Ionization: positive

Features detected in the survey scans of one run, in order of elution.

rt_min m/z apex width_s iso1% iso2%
0.72 555.858 8.4e1 3 - -
0.72 444.829 8.2e1 4 - -
0.72 112.969 7.8e1 5 - -
0.72 753.858 7.6e1 4 - -
0.72 497.903 6.8e1 4 - -
0.72 615.874 6.8e1 4 - -
0.72 757.833 6.5e1 3 - -
0.72 100.025 6.5e1 4 - -
0.72 752.864 6.3e1 3 - -
0.72 499.895 6.1e1 4 - -
0.72 255.941 5.5e1 4 - -
0.72 682.830 5.4e1 3 - -
0.72 984.800 4.9e1 4 - -
0.72 842.826 4.7e1 4 61 -
0.72 110.680 4.6e1 3 - -
0.72 698.869 4.6e1 3 - -
0.72 123.041 4.5e1 5 - -
0.72 899.803 4.4e1 3 - -
0.72 442.870 3.7e1 4 - -
0.72 115.991 3.7e1 3 - -
0.72 569.847 3.6e1 3 - -
0.72 538.881 3.5e1 3 - -
0.72 616.867 3.5e1 3 - -
0.72 482.846 3.4e1 4 - -
0.72 356.928 3.1e1 3 - -
0.72 955.808 2.9e1 3 - -
0.72 469.912 2.9e1 3 - -
0.72 110.263 2.7e1 3 - -
0.72 355.931 2.7e1 3 - -
0.72 156.016 2.6e1 3 - -
0.72 655.842 2.4e1 3 - -
0.72 885.323 2.3e1 4 - -
0.72 986.791 2.2e1 4 - -
0.73 296.943 9.5e1 3 - -
0.73 582.894 7.3e1 4 - -
0.73 214.918 6.9e1 4 - -
0.73 868.842 6.7e1 4 - -
0.73 701.799 6.0e1 2 - -
0.73 297.945 5.3e1 4 - -
0.73 300.903 5.2e1 4 - -
0.73 481.852 4.3e1 4 - -
0.73 263.937 4.2e1 3 - -
0.73 132.999 3.9e1 4 - -
0.73 928.810 3.3e1 3 - -
0.73 699.866 3.3e1 3 - -
0.73 110.543 3.2e1 3 - -
0.73 567.859 3.1e1 3 - -
0.73 637.813 2.9e1 3 - -
0.73 712.794 2.9e1 4 - -
0.73 711.804 2.6e1 3 - -
0.73 153.037 2.5e1 4 - -
0.73 797.816 2.3e1 2 - -
0.74 386.919 8.6e1 3 - -
0.74 674.824 7.4e1 3 - -
0.74 441.873 6.6e1 5 - -
0.74 726.869 5.6e1 4 - -
0.74 841.842 5.6e1 4 - -
0.74 443.871 5.0e1 3 - -
0.74 298.940 4.9e1 4 - -
0.74 367.881 3.0e1 4 - -
0.78 688.753 7.8e1 2 - -
0.84 105.110 7.1e1 3 - -
0.84 151.048 5.5e1 3 - -
0.85 171.017 3.5e1 2 - -
0.85 152.033 6.9e1 4 - -
0.85 142.944 5.3e1 5 - -
0.85 120.067 5.0e1 8 - -
0.86 102.054 8.1e1 4 - -
0.86 323.001 6.5e1 3 - -
0.86 278.866 5.6e1 3 - -
0.86 310.992 4.8e1 3 - -
0.86 316.826 3.7e1 3 - -
0.87 158.918 5.1e1 4 - -
0.87 446.923 3.0e1 3 - -
0.88 175.060 2.8e1 3 - -
0.90 233.061 9.0e1 3 - -
0.92 115.037 2.7e1 3 - -
0.93 852.260 9.4e1 2 - -
0.93 307.084 9.1e1 3 - -
0.93 271.078 6.2e1 3 - -
0.93 109.028 5.4e1 3 - -
0.93 120.064 4.1e1 4 - -
0.93 514.128 3.7e1 3 - -
0.93 258.109 2.5e1 5 - -
0.94 332.132 8.6e1 2 - -
0.94 1553.501 6.0e1 3 - -
0.94 1742.559 5.3e1 3 - -
0.94 991.306 5.0e1 2 - -
0.94 643.166 4.7e1 3 - -
0.94 820.241 4.4e1 2 - -
0.94 1725.050 4.3e1 3 - -
0.94 1227.364 3.2e1 2 - -
0.95 696.218 8.7e1 3 - -
0.95 1562.509 8.4e1 2 94 -
0.95 365.560 7.4e1 3 - -
0.95 366.313 7.1e1 4 - -
0.95 1564.009 5.9e1 3 - -
0.95 1743.054 4.9e1 2 - -
0.95 364.065 4.6e1 2 - -
0.95 106.050 4.5e1 11 - -
0.95 525.664 4.3e1 3 - -
0.95 622.243 4.3e1 2 - -
0.95 1399.437 3.8e1 3 - -
0.96 1065.292 8.3e1 3 - -
0.96 1451.410 7.6e1 3 - -
0.96 368.124 7.3e1 6 - -
0.96 738.148 6.1e1 5 - -
0.96 134.045 4.9e1 17 - -
0.96 739.161 4.4e1 4 - -
0.96 614.163 3.1e1 3 - -
0.96 1185.250 9.4e1 8 - -
0.96 613.151 8.5e1 5 - -
0.96 229.156 5.1e1 2 - -
0.96 396.039 3.6e1 4 - -
0.96 1363.292 2.8e1 4 - -
0.97 585.101 4.6e1 2 - -
0.97 1301.262 2.3e1 4 - -
0.98 1207.240 9.2e1 7 64 -
0.98 1181.231 5.5e1 5 - -
0.98 1223.215 5.4e1 6 - -
0.98 229.031 4.9e1 6 - -
0.98 1305.218 4.2e1 7 - -
0.98 1417.286 3.5e1 2 - -
0.98 249.053 2.6e1 3 - -
0.99 277.029 8.2e1 8 - -
0.99 1192.254 6.2e1 3 - -
0.99 521.103 5.3e1 4 - -
0.99 947.119 4.1e1 3 - -
0.99 1053.178 4.0e1 4 - -
0.99 1183.224 3.9e1 6 59 -
0.99 537.088 2.9e1 5 - -
0.99 1669.304 2.9e1 5 - -
0.99 806.168 2.6e1 5 - -
0.99 768.174 2.5e1 7 - -
0.99 1321.238 2.3e1 3 - -
1.00 1534.352 4.3e1 6 - -
1.00 441.037 4.3e1 8 - -
1.00 825.135 2.2e1 4 - -
1.01 439.038 8.1e1 10 - -
1.01 849.145 5.2e1 10 - -
1.01 865.123 5.1e1 6 - -
1.01 559.068 2.6e1 3 - -
1.01 1075.147 2.5e1 3 - -
1.01 1281.244 2.1e1 5 - -
1.01 828.169 8.5e1 8 46 -
1.01 767.170 7.8e1 5 - -
1.01 1327.200 4.4e1 5 - -
1.01 1208.248 4.2e1 5 - -
1.01 839.102 3.9e1 4 - -
1.01 425.068 3.7e1 4 - -
1.01 1289.240 3.4e1 6 - -
1.01 503.024 2.9e1 8 - -
1.02 423.061 6.6e1 8 - -
1.03 248.047 5.7e1 9 - -
1.03 963.092 4.6e1 6 - -
1.03 1192.273 4.4e1 4 - -
1.03 1186.246 3.3e1 4 - -
1.03 1306.226 3.2e1 4 - -
1.04 521.108 4.4e1 8 - -
1.04 859.103 3.7e1 6 - -
1.04 782.150 3.4e1 3 - -
1.04 839.123 2.8e1 4 - -
1.04 829.156 2.7e1 5 - -
1.04 433.021 2.6e1 5 - -
1.05 455.103 3.0e1 4 - -
1.05 1200.199 2.8e1 4 - -
1.05 523.006 2.6e1 8 - -
1.05 807.176 2.1e1 4 - -
1.06 275.987 4.7e1 5 - -
1.06 1201.234 2.9e1 4 - -
1.06 845.149 2.9e1 5 - -
1.08 760.136 2.3e1 3 - -
1.11 215.017 6.6e1 4 - -
1.11 227.020 4.0e1 4 - -
1.11 463.058 3.8e1 9 - -
1.12 275.995 2.9e1 3 - -
1.12 229.034 2.8e1 10 - -
1.12 433.016 2.2e1 3 - -
1.14 157.012 4.8e1 15 - -
1.14 134.042 2.4e1 6 - -
1.16 165.057 2.3e1 7 - -
1.18 495.011 3.7e1 11 - -
1.18 325.116 2.5e1 11 - -
1.18 471.089 2.2e1 11 - -
1.18 433.021 2.3e1 4 - -
1.19 439.033 2.1e1 7 - -
1.21 463.064 3.3e1 6 - -
1.22 543.125 7.2e1 7 - -
1.22 528.167 4.0e1 5 - -
1.23 689.124 3.3e1 4 - -
1.23 347.022 3.2e1 5 - -
1.24 325.043 5.1e1 4 - -
1.24 276.119 3.6e1 3 - -
1.24 123.046 3.4e1 8 - -
1.24 739.152 2.3e1 5 - -
1.25 148.059 4.8e1 10 - -
1.25 203.056 4.3e1 4 - -
1.25 827.183 3.2e1 4 - -
1.25 738.153 2.5e1 14 - -
1.25 397.033 2.1e1 3 - -
